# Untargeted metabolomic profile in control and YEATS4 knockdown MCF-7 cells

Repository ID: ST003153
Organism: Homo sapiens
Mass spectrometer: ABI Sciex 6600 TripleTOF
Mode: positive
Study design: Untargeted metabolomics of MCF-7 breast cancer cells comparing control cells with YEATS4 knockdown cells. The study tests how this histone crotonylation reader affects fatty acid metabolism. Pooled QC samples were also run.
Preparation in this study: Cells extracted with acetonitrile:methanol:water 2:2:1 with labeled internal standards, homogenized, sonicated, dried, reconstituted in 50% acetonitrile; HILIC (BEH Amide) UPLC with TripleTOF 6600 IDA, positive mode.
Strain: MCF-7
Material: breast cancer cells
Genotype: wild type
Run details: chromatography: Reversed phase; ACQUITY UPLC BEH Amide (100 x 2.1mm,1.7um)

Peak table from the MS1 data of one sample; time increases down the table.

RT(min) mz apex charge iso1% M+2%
7.20 261.046 1.4e4 - - -
7.20 283.030 1.1e4 - - -
7.20 1131.206 9.2e3 1 11 8
7.20 1131.347 9.2e3 1 9 30
7.20 1134.347 8.6e3 1 14 -
7.20 98.987 8.4e3 - - -
7.20 1131.491 8.0e3 - - -
7.20 1134.489 7.7e3 - - -
7.20 1134.208 7.6e3 1 32 -
7.20 1133.780 7.3e3 1 75 -
7.20 1131.633 7.3e3 - - -
7.20 1131.060 7.2e3 1 34 -
7.20 1133.636 7.1e3 1 94 -
7.20 1134.067 6.3e3 1 52 -
7.20 992.182 5.3e3 2 76 -
7.20 990.053 5.2e3 - - -
7.20 1133.494 5.1e3 - - -
7.20 990.178 4.8e3 - - -
7.20 1131.780 4.8e3 - - -
7.20 517.141 4.8e3 - - -
7.20 992.312 4.7e3 2 79 -
7.20 331.181 4.5e3 2 33 -
7.20 992.063 4.4e3 2 97 -
7.20 1137.490 4.2e3 - - -
7.20 1130.920 4.1e3 1 85 -
7.20 1137.628 4.0e3 - - -
7.20 1137.347 3.5e3 - - -
7.20 991.930 3.5e3 2 122 -
7.20 1137.774 3.4e3 - - -
7.20 279.005 3.0e3 - - -
7.20 473.167 2.8e3 - - -
7.20 451.184 2.7e3 - - -
7.20 1137.061 2.7e3 1 89 -
7.20 1137.201 2.6e3 1 57 -
7.20 180.093 2.6e3 - - -
7.20 116.014 2.5e3 - - -
7.20 1151.094 2.5e3 2 122 -
7.20 1136.778 2.5e3 - - -
7.20 1136.632 2.1e3 - - -
7.20 990.557 2.0e3 - - -
7.20 783.441 2.0e3 3 91 -
7.20 882.055 1.8e3 - - -
7.20 185.048 1.8e3 - - -
7.20 994.929 1.8e3 2 94 -
7.20 882.164 1.7e3 3 91 -
7.20 995.053 1.7e3 - - -
7.20 407.245 1.6e3 - - -
7.20 880.051 1.6e3 3 99 -
7.20 994.801 1.6e3 2 136 -
7.20 989.680 1.6e3 1 67 -
7.20 1038.451 1.5e3 - - -
7.20 305.012 1.5e3 - - -
7.21 248.044 8.0e3 1 12 -
7.21 360.153 4.0e3 - - -
7.21 595.990 3.7e3 3 97 -
7.21 1007.167 3.0e3 3 126 -
7.21 989.801 3.0e3 2 111 -
7.21 339.121 2.3e3 - - -
7.21 880.270 2.0e3 - - -
7.21 920.958 2.0e3 - - -
7.21 465.247 1.9e3 - - -
7.21 880.158 1.9e3 - - -
7.21 298.995 1.9e3 - - -
7.21 417.178 1.6e3 - - -
7.21 955.173 1.5e3 - - -
7.21 881.944 1.5e3 3 96 -
7.21 922.951 1.5e3 3 84 -
7.21 1038.569 1.5e3 - - -
7.23 374.170 9.9e3 - - -
7.23 72.083 9.0e3 - - -
7.23 567.335 4.9e3 1 35 -
7.23 1014.828 3.3e3 - - -
7.23 493.129 2.6e3 - - -
7.23 1015.161 2.6e3 - - -
7.23 920.846 2.0e3 - - -
7.23 1015.494 2.0e3 - - -
7.23 920.732 1.9e3 3 100 -
7.23 1035.825 1.7e3 - - -
7.23 1035.950 1.7e3 - - -
7.23 1035.702 1.5e3 2 85 -
7.24 112.053 1.5e4 1 5 -
7.24 148.065 1.0e4 - - -
7.24 263.098 9.8e3 - - -
7.24 276.165 9.6e3 - - -
7.24 328.088 9.6e3 - - -
7.24 669.826 7.4e3 2 64 -
7.24 679.155 2.7e3 1 30 -
7.24 299.097 2.1e3 - - -
7.24 504.200 2.1e3 - - -
7.24 384.040 2.1e3 - - -
7.24 400.162 1.7e3 - - -
7.25 847.463 8.0e3 1 38 12
7.25 424.233 6.5e3 2 41 -
7.25 249.081 4.1e3 - - -
7.25 904.394 3.2e3 1 46 -
7.25 225.079 2.2e3 - - -
7.25 926.375 2.0e3 - - -
7.25 259.123 1.9e3 - - -
7.27 346.056 7.3e3 - - -
7.27 600.311 1.8e3 - - -
7.27 355.248 1.8e3 - - -
7.28 677.916 6.4e3 2 76 -
7.28 318.189 2.4e3 - - -
7.28 391.210 2.3e3 - - -
7.28 211.045 1.7e3 - - -
7.30 1057.918 1.1e4 3 131 -
7.30 474.759 8.9e3 2 39 -
7.30 1065.247 7.0e3 3 143 -
7.30 948.515 4.3e3 1 55 -
7.30 737.424 4.2e3 2 72 -
7.30 1063.591 4.2e3 3 131 -
7.30 594.297 2.8e3 - - -
7.30 1072.573 1.8e3 3 151 -
7.30 532.295 1.6e3 - - -
7.31 360.154 5.0e3 1 20 -
7.31 462.201 3.4e3 - - -
7.31 553.163 2.0e3 - - -
7.31 727.153 1.8e3 - - -
7.31 116.074 1.8e3 - - -
7.32 583.172 1.1e4 1 24 11
7.32 547.270 7.2e3 1 24 -
7.32 386.062 6.9e3 1 13 -
7.32 98.978 6.2e3 - - -
7.32 605.156 2.9e3 - - -
7.32 390.213 2.2e3 - - -
7.32 442.060 1.9e3 - - -
7.32 692.402 1.5e3 1 37 -
7.34 576.321 2.9e3 1 30 -
7.34 418.221 2.8e3 - - -
7.34 735.939 2.0e3 2 98 -
7.34 686.384 2.0e3 2 65 -
7.34 1003.922 1.8e3 2 103 -
7.34 404.230 1.6e3 - - -
7.34 273.048 1.6e3 - - -
7.34 982.444 1.5e3 - - -
7.35 653.182 1.5e3 - - -
7.37 169.139 2.0e3 - - -
7.38 484.270 1.6e3 - - -
7.38 767.755 1.6e3 - - -
7.39 250.103 4.7e3 - - -
7.39 298.108 2.7e3 - - -
7.39 419.205 2.2e3 - - -
7.39 1043.619 1.9e3 2 107 -
7.41 619.332 6.4e3 1 33 -
7.41 250.997 4.7e3 - - -
7.41 471.310 4.3e3 1 25 -
7.41 747.282 3.1e3 - - -
7.41 755.775 3.0e3 3 117 -
7.41 1133.159 2.8e3 2 113 -
7.41 497.137 2.5e3 2 43 -
7.41 294.172 2.0e3 - - -
7.41 623.862 1.5e3 - - -
7.42 236.159 1.2e4 2 32 -
7.42 749.314 3.9e3 1 31 -
7.42 771.295 3.3e3 1 36 -
7.42 372.238 2.9e3 1 23 -
7.42 433.221 2.5e3 - - -
7.43 606.109 8.0e3 1 26 -
7.43 762.310 7.3e3 1 31 -
7.43 444.050 6.1e3 - - -
7.43 389.119 3.1e3 1 20 -
7.43 362.099 2.6e3 1 21 -
7.43 784.293 2.6e3 1 40 -
7.43 571.212 2.4e3 - - -
7.43 509.176 1.7e3 - - -
7.43 413.056 1.6e3 - - -
7.45 247.103 1.4e4 - - -
7.45 306.087 3.6e3 - - -
7.45 857.465 3.6e3 - - -
7.45 857.213 3.3e3 2 70 -
7.46 733.880 4.5e3 2 71 -
7.46 744.869 1.6e3 - - -
7.46 307.096 1.5e3 - - -
7.48 594.142 1.3e4 1 54 13
7.48 614.154 9.1e3 1 25 -
7.48 634.135 8.7e3 1 30 12
7.48 235.644 7.1e3 - - -
7.48 142.030 4.4e3 - - -
7.48 470.280 2.8e3 - - -
7.48 920.385 2.4e3 - - -
7.48 867.962 1.9e3 1 50 -
7.48 705.366 1.6e3 2 65 -
7.49 127.043 2.9e3 - - -
7.49 1082.598 2.7e3 - - -
7.49 1082.202 2.4e3 - - -
7.49 1082.401 2.4e3 - - -
7.49 1082.796 2.1e3 - - -
7.49 1086.995 1.8e3 - - -
7.49 1086.798 1.8e3 - - -
7.49 1086.584 1.7e3 - - -
7.50 225.024 2.9e3 - - -
7.50 310.213 2.1e3 - - -
7.51 531.158 1.2e4 - - -
7.51 261.047 8.6e3 - - -
7.51 783.926 3.7e3 - - -
7.51 795.229 2.0e3 - - -
7.51 547.150 1.9e3 - - -
7.52 340.043 5.9e3 - - -
7.52 339.121 4.6e3 - - -
7.52 353.135 4.6e3 - - -
